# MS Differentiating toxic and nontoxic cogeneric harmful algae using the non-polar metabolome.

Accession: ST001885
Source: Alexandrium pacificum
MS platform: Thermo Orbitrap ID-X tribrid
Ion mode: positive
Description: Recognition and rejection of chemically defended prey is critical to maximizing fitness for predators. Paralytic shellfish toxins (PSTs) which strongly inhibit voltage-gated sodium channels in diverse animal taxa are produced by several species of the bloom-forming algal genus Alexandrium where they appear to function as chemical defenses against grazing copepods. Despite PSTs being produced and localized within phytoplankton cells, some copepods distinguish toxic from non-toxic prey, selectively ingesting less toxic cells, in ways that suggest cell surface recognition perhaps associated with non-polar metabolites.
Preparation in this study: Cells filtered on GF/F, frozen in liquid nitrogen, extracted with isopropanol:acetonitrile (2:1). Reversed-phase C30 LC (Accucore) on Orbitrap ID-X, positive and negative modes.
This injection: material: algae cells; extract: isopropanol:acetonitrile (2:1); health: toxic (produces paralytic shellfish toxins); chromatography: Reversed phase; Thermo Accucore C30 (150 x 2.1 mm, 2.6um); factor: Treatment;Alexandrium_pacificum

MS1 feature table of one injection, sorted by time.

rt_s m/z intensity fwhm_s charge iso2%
151 596.525 4.7e5 9 1 -
152 473.431 8.5e5 8 1 -
152 832.636 7.1e5 3 1 -
152 429.405 6.1e5 8 - -
152 628.478 5.7e5 4 1 47
152 862.604 5.5e5 10 - -
152 405.213 5.4e5 15 - -
152 670.525 5.4e5 4 - -
152 854.614 5.4e5 3 1 -
152 317.248 5.1e5 3 - -
152 624.556 4.7e5 8 1 -
152 500.374 1.9e6 3 1 -
152 788.610 8.6e5 3 1 -
152 671.513 8.3e5 4 1 29
152 787.620 7.8e5 8 1 47
153 466.410 3.3e6 3 1 -
153 962.648 2.5e6 3 1 49
153 917.591 1.2e6 4 1 29
153 934.617 1.2e6 4 1 30
153 841.579 5.0e5 4 1 -
153 608.473 1.5e6 3 1 -
154 744.583 5.7e5 4 1 -
154 714.446 5.5e5 3 - -
154 312.326 4.7e5 5 - -
154 663.423 4.6e5 4 1 -
154 422.384 2.2e6 4 1 -
154 702.494 1.3e6 4 1 -
154 730.526 1.1e6 3 1 -
154 658.468 9.8e5 4 - -
154 772.573 9.1e5 3 1 -
154 405.357 8.8e5 4 - -
154 830.578 8.3e5 6 - -
154 450.415 6.3e5 2 1 -
154 834.609 6.3e5 3 - -
154 926.635 6.2e5 3 1 -
154 786.588 6.0e5 4 1 -
154 583.415 5.7e5 4 1 -
154 686.499 5.3e5 3 - -
154 700.455 5.2e5 3 1 -
154 710.499 4.8e5 4 - -
154 427.339 4.7e5 3 - -
155 652.478 8.5e5 3 1 -
155 700.557 7.2e5 3 1 -
155 682.468 7.0e5 7 1 -
155 707.450 4.9e5 4 1 -
156 951.508 3.7e6 4 1 -
156 395.388 2.1e6 4 1 -
156 776.462 1.6e6 3 1 -
156 440.446 7.7e5 3 1 -
156 744.481 5.0e5 4 1 -
156 974.584 4.8e5 3 1 -
156 656.531 6.8e5 3 1 -
156 412.415 6.8e5 4 1 -
156 725.521 6.0e5 4 2 -
156 747.534 5.0e5 4 2 -
157 564.447 1.7e6 3 1 -
157 378.358 1.7e6 3 1 -
157 678.494 1.6e6 4 1 -
157 361.331 1.1e6 3 1 -
157 546.437 5.9e5 5 1 -
157 293.248 5.9e5 3 - -
157 406.389 4.7e5 2 - -
157 767.509 1.3e6 3 1 100
157 706.526 7.9e5 4 1 -
157 748.573 5.0e5 4 - -
158 843.558 3.4e6 3 1 14
158 776.438 2.0e6 3 1 30
158 681.495 9.6e5 3 2 -
158 437.346 8.4e5 4 - -
158 342.350 8.0e5 3 - -
158 414.442 7.5e5 2 - -
158 612.505 7.5e5 4 1 -
158 703.508 6.6e5 3 2 -
158 386.411 6.5e5 3 - -
158 552.535 6.2e5 3 1 -
158 413.266 3.8e6 8 1 -
158 703.680 2.7e6 3 1 -
158 657.497 2.5e6 6 1 33
158 992.682 2.3e6 3 1 -
158 753.612 2.0e6 3 1 -
158 385.390 1.7e6 3 1 -
158 683.450 1.6e6 4 1 -
158 455.334 1.4e6 3 1 -
158 806.534 1.2e6 3 1 38
158 583.364 1.0e6 2 - -
158 744.541 1.0e6 2 1 -
158 343.263 9.8e5 3 1 -
158 482.457 7.5e5 4 - -
158 826.604 6.9e5 3 1 -
158 659.482 6.5e5 4 2 -
158 510.488 6.4e5 4 1 -
158 465.430 6.2e5 6 1 -
158 645.413 6.0e5 3 1 -
158 852.599 5.1e5 7 - -
158 776.567 4.9e5 7 - -
158 409.368 4.9e5 4 - -
159 702.214 2.0e6 3 1 31
159 936.569 1.6e6 3 1 22
159 789.636 1.5e6 3 1 -
159 854.635 9.6e5 3 1 -
159 568.478 7.9e5 3 - -
159 880.594 7.5e5 4 1 -
159 848.513 7.2e5 3 1 -
159 1051.829 6.9e5 2 1 -
159 726.494 6.7e5 4 1 -
159 923.563 4.9e5 5 - -
159 709.465 4.8e5 8 - -
159 804.563 1.3e6 3 1 -
159 689.439 8.1e5 5 1 -
159 742.568 6.3e5 4 1 46
159 495.441 5.5e5 6 - -
159 439.378 5.5e5 3 - -
160 684.484 1.7e6 5 1 -
160 868.570 1.4e6 4 1 31
160 755.521 1.1e6 3 1 -
160 990.703 7.7e5 3 1 -
160 883.589 6.5e5 4 - -
160 897.569 5.9e5 3 - -
160 818.578 5.8e5 4 1 -
160 692.486 5.7e5 2 - -
160 621.520 5.7e5 4 1 -
160 1212.876 5.7e5 4 1 -
160 637.468 5.7e5 5 2 -
160 1256.903 5.0e5 3 1 -
161 880.540 2.9e6 3 1 18
161 976.599 1.9e6 4 1 20
161 660.484 1.6e6 8 - -
161 788.568 1.4e6 4 1 25
161 889.602 1.3e6 4 - -
161 1885.061 1.1e6 4 1 25
161 607.436 7.7e5 3 - -
161 922.560 7.0e5 5 - -
161 520.421 7.0e5 3 - -
161 644.488 6.5e5 10 1 -
161 666.473 6.4e5 6 - -
161 1018.646 6.3e5 3 - -
161 900.552 5.2e5 4 1 72
161 756.541 3.4e6 5 1 14
161 798.588 3.3e6 4 1 15
161 708.484 2.7e6 7 1 13
161 875.584 2.2e6 3 1 -
161 812.604 2.0e6 4 1 14
161 905.625 1.8e6 3 1 24
161 766.583 1.6e6 3 1 48
161 502.410 1.4e6 3 1 -
161 698.542 1.0e6 4 1 -
161 976.651 7.5e5 3 1 -
161 642.473 7.5e5 9 1 -
161 974.565 7.1e5 4 1 -
161 858.558 6.9e5 3 1 -
161 615.455 5.8e5 5 2 -
161 883.643 5.4e5 3 1 -
161 671.429 5.0e5 6 - -
162 869.648 2.2e6 3 1 -
162 507.366 9.9e5 7 1 -
162 864.693 9.6e5 3 1 -
162 1168.850 8.0e5 3 - -
162 690.473 7.7e5 6 1 -
162 173.449 6.5e5 4 - -
162 659.450 6.0e5 8 - -
162 524.452 5.3e5 3 - -
162 828.599 3.4e6 3 1 -
162 713.439 1.4e6 7 1 -
162 593.442 1.4e6 4 2 -
162 661.487 6.9e5 8 - -
162 668.489 6.4e5 10 - -
162 654.494 5.8e5 8 1 -
162 659.471 5.6e5 5 - -
162 279.159 5.4e5 17 - -
162 688.515 4.7e5 3 - -
163 698.557 2.8e6 3 1 -
163 393.298 2.7e6 13 1 -
163 712.572 2.2e6 3 1 -
163 478.389 2.1e6 4 1 -
163 724.557 1.3e6 4 1 -
163 654.515 1.3e6 3 1 -
163 730.583 1.2e6 4 1 -
163 792.541 9.0e5 4 1 -
163 492.405 8.8e5 4 1 -
163 583.415 8.4e5 4 1 -
163 561.415 7.1e5 3 - -
163 571.429 6.4e5 3 - -
163 611.452 6.2e5 4 1 -
163 1124.824 5.5e5 3 1 -
163 661.465 5.2e5 5 1 -
163 737.518 4.9e5 5 - -
163 533.381 4.9e5 5 - -
163 684.541 4.7e5 8 - -
163 436.342 3.2e6 4 1 -
163 832.572 1.3e6 3 1 -
163 665.439 9.5e5 8 1 -
163 673.445 4.9e5 8 - -
164 695.428 6.4e5 7 1 -
164 792.518 3.4e6 3 1 24
164 715.455 2.9e6 5 1 12
164 746.596 2.7e6 3 - -
164 730.526 2.5e6 4 1 -
164 769.574 2.1e6 3 1 -
164 708.416 1.8e6 4 1 -
164 764.606 1.7e6 3 - -
164 643.293 1.4e6 3 1 -
164 666.369 1.2e6 4 1 -
164 722.431 1.1e6 4 1 -
164 647.428 9.4e5 4 1 -
164 610.489 8.0e5 3 1 -
164 649.444 7.4e5 6 1 -
164 770.668 6.9e5 4 1 -
164 606.509 6.4e5 4 1 -
164 545.454 6.0e5 4 1 -
164 1080.798 5.3e5 3 1 -
164 714.552 4.9e5 6 - -
164 788.678 4.9e5 4 1 -
164 675.517 4.8e5 4 - -
164 617.514 4.7e5 3 1 -
165 955.539 2.0e6 2 1 -
165 739.606 1.6e6 2 1 -
165 759.651 1.5e6 3 - -
165 621.311 1.4e6 3 1 -
165 741.640 1.3e6 3 - -
165 359.316 1.1e6 3 - -
165 402.339 1.1e6 3 1 -
165 694.466 7.4e5 4 1 36
165 376.342 6.9e5 3 - -
165 686.499 5.6e5 7 1 -
165 1036.772 5.6e5 4 1 -
165 777.455 5.4e5 3 - -
166 772.500 1.9e6 4 1 14
166 341.305 5.0e5 4 - -
166 1150.795 1.2e6 3 1 -
166 886.536 1.1e6 4 1 61
166 388.342 1.1e6 9 - -
166 740.487 6.9e5 3 1 45
166 259.190 5.5e5 8 - -
166 1149.798 4.9e5 2 - -
166 692.510 4.8e5 3 1 -
167 605.420 1.6e6 3 1 -
167 331.227 1.1e6 3 1 -
167 699.460 1.0e6 7 1 -
167 696.484 1.0e6 4 1 -
167 992.746 9.3e5 4 1 -
167 854.576 8.9e5 5 1 -
167 668.546 6.8e5 4 - -
167 760.500 6.2e5 4 - -
167 566.463 5.6e5 3 - -
167 767.473 5.6e5 3 - -
167 633.509 5.3e5 3 - -
167 673.501 5.2e5 6 - -
167 472.436 4.9e5 9 1 -
167 1550.965 2.7e6 3 1 56
167 1555.921 1.5e6 3 1 56
167 979.539 1.3e6 4 1 -
167 810.496 9.3e5 3 1 -
167 899.584 8.4e5 3 1 -
167 1741.050 6.3e5 2 1 -
167 770.554 5.2e5 3 - -
167 758.557 5.1e5 4 - -
168 647.450 2.6e6 5 1 11
168 694.504 2.5e6 8 1 -
168 642.494 2.2e6 6 1 16
168 692.488 1.8e6 9 1 7
168 670.525 1.6e6 4 1 -
168 948.719 1.2e6 4 1 -
168 680.531 1.2e6 5 1 -
168 662.499 1.1e6 3 1 -
168 738.531 1.1e6 6 1 -
168 697.444 1.1e6 8 - -
168 540.499 1.0e6 10 - -
168 610.468 9.5e5 6 1 -
168 928.693 7.1e5 3 - -
168 680.510 6.3e5 6 1 -
168 726.588 6.1e5 4 1 -
168 972.714 5.6e5 3 - -
168 676.465 5.1e5 3 - -
168 836.555 5.1e5 4 - -
168 865.579 4.9e5 7 1 -
168 868.593 4.7e5 3 - -
168 728.567 1.5e6 4 1 -
168 622.504 8.5e5 4 - -
168 666.531 6.3e5 4 1 -
168 675.462 6.0e5 3 - -
169 458.420 7.8e5 6 1 -
169 498.452 5.7e5 4 - -
169 367.336 1.9e6 4 1 -
169 636.505 1.1e6 3 - -
169 904.693 9.6e5 4 1 18
169 806.557 7.3e5 4 1 -
169 869.648 7.2e5 3 1 -
169 568.530 6.0e5 6 1 -
170 744.541 2.3e6 6 1 9
170 722.536 8.3e5 5 1 -
170 764.546 8.9e5 8 1 -
170 884.667 8.5e5 3 1 -
170 864.575 5.7e5 9 - -
170 706.526 5.5e5 9 1 -
171 774.516 2.2e6 4 1 -
171 700.536 1.1e6 3 1 -
171 860.667 1.0e6 3 1 -
171 338.342 8.2e5 4 - -
171 463.378 6.3e5 4 1 -
171 779.471 6.2e5 2 1 -
171 1002.596 6.2e5 5 - -
171 741.470 6.2e5 8 - -
171 909.679 5.6e5 4 1 -
171 946.641 4.8e5 3 1 -
171 620.489 4.6e5 6 - -
172 868.651 1.8e6 4 1 20
172 623.536 1.2e6 4 1 -
172 852.573 5.1e5 3 1 -
172 904.724 5.1e5 4 1 -
172 588.484 4.6e5 4 - -
173 1554.997 3.1e6 3 1 47
173 1559.952 2.9e6 3 1 58
173 866.672 2.0e6 3 1 12
173 1004.631 1.9e6 4 1 23
173 607.436 1.8e6 3 1 -
173 813.526 1.3e6 3 1 -
173 333.242 1.0e6 4 1 -
173 574.468 8.1e5 3 1 -
173 718.525 7.9e5 3 1 -
173 870.609 7.4e5 3 - -
173 173.448 7.0e5 3 - -
173 902.614 6.5e5 7 - -
173 769.489 6.4e5 3 1 -
173 635.467 6.4e5 4 1 -
173 688.536 5.7e5 3 - -
173 1940.119 5.1e5 4 1 66
173 642.437 4.8e5 3 - -
173 756.541 2.8e6 3 1 14
173 850.560 2.6e6 5 1 27
173 720.520 1.6e6 5 1 -
173 530.442 1.0e6 4 1 -
173 816.641 9.7e5 3 1 -
173 742.477 9.3e5 3 1 -
173 1750.036 6.9e5 4 1 66
173 340.357 6.9e5 4 - -
173 856.594 6.8e5 4 1 -
173 930.540 6.7e5 3 - -
173 852.620 6.4e5 4 1 -
173 824.625 6.0e5 3 1 -
173 812.512 4.9e5 5 1 -
174 437.483 3.0e6 4 1 -
174 840.640 1.3e6 4 1 16
174 784.573 1.3e6 6 1 -
174 988.599 1.2e6 4 1 29
174 638.499 5.2e5 10 - -
174 696.520 1.2e6 5 1 17
174 826.619 9.9e5 3 1 -
174 717.470 9.1e5 5 1 -
174 772.615 9.0e5 4 - -
174 748.551 5.3e5 6 1 -
175 740.546 1.3e6 4 1 -
175 612.483 1.2e6 4 1 -
175 724.551 9.2e5 4 1 -
175 975.667 6.6e5 3 1 -
175 776.233 5.2e5 3 - -
175 636.484 4.8e5 5 - -
175 640.515 8.9e5 4 1 -
175 718.504 7.4e5 4 1 -
175 701.476 6.9e5 4 1 -
175 617.439 6.6e5 4 - -
175 592.478 6.2e5 4 - -
175 1000.599 5.9e5 3 1 -
176 728.588 1.1e6 3 1 -
176 780.493 6.4e5 4 1 -
176 772.572 5.2e5 4 1 -
176 869.574 4.6e5 8 1 -
177 957.555 1.7e6 3 1 17
177 958.698 1.1e6 6 1 24
177 759.661 1.1e6 6 1 -
177 722.536 8.9e5 7 1 -
177 482.493 6.0e5 5 1 -
178 796.615 3.2e6 3 1 12
178 391.366 1.7e6 3 1 -
178 414.442 1.1e6 6 1 -
178 413.421 6.8e5 4 1 -
178 437.435 5.6e5 8 - -
178 759.743 5.6e5 3 1 -
178 454.462 5.1e5 4 - -
178 654.552 4.6e5 3 1 -
178 760.572 3.0e6 3 1 17
178 846.609 2.9e6 3 1 16
178 871.620 1.3e6 3 1 20
178 684.562 8.1e5 4 1 -
178 442.473 7.4e5 5 1 -
178 624.520 5.4e5 6 1 -
179 767.486 1.6e6 10 1 -
179 793.486 1.6e6 3 1 14
179 594.582 7.0e5 4 1 -
179 552.535 5.2e5 4 1 -
179 732.541 4.8e5 4 1 -
180 770.557 2.0e6 3 1 -
180 524.504 6.2e5 4 - -
180 574.468 2.5e6 4 1 -
180 706.719 1.1e6 4 1 10
180 1607.028 1.0e6 3 1 63
180 771.589 8.0e5 3 1 -
180 838.527 6.1e5 3 1 -
180 1611.984 5.3e5 3 1 50
181 801.553 2.8e6 3 1 12
181 790.562 2.4e6 6 1 25
